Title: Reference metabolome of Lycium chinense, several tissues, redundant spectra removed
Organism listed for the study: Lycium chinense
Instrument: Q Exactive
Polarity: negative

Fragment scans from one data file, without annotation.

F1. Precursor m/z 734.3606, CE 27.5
61.9883   1.00

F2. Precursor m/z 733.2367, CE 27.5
733.2339   0.03
673.2130   0.07
647.1903   0.02
646.1895   0.13
645.2182   0.03
616.2111   0.06
615.2068   0.45
614.2017   1.00
600.2098   0.04
599.2182   0.08
597.1971   0.05
584.1841   0.03
583.1843   0.09
528.1615   0.06
527.1556   0.17
526.1521   0.15
513.1361   0.06
512.1312   0.21
511.1606   0.13
497.1471   0.03
496.1385   0.09
485.1837   0.07
474.1577   0.05
473.1828   0.14
469.1151   0.02
468.1040   0.03
458.1918   0.02
457.1888   0.14
456.1765   0.03
455.1724   0.10
152.9960   0.02
78.9591   0.02
78.9189   0.12
71.0138   0.04
61.9884   0.13
59.0138   0.11

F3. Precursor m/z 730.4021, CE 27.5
61.9883   1.00

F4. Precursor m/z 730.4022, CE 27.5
61.9883   1.00

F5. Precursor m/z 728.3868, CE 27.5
506.3469   0.02
61.9883   1.00

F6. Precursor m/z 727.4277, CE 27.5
709.3929   0.02
637.3696   0.03
281.2481   0.02
278.2202   0.10
277.2170   1.00
255.2326   0.08
253.0927   0.07
235.0821   0.03
209.1190   0.03
172.1061   0.06
171.1026   0.90
152.9955   0.05
78.9590   0.06
71.0139   0.02
61.9883   0.03
59.0138   0.18

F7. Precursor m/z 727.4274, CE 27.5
278.2205   0.04
277.2172   0.48
255.2339   0.02
253.0927   0.05
172.1060   0.05
171.1028   1.00
78.9590   0.02
61.9883   0.04
59.0138   0.16

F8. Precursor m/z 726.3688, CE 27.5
277.2170   0.02
209.1186   0.02
171.1027   0.05
152.9959   0.03
78.9590   0.03
61.9883   1.00
59.0138   0.02

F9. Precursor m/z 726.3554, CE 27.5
61.9883   1.00

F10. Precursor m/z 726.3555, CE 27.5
61.9883   1.00

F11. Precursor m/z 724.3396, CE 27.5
61.9883   1.00

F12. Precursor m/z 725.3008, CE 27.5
725.2999   0.96
265.1055   0.36
263.0900   0.22
247.0948   0.08
243.1237   0.02
225.1135   0.05
221.1157   0.19
219.1000   0.36
207.1022   0.05
197.1180   0.09
193.1207   0.03
193.0844   0.03
181.1237   0.03
179.1076   0.02
163.1127   0.02
153.1284   0.04
151.1127   0.04
125.0972   0.02
123.0816   0.02
99.0090   0.03
80.9651   0.04
80.9168   0.04
78.9189   0.09
71.0502   0.02
71.0139   0.04
61.9883   1.00
59.0138   0.03
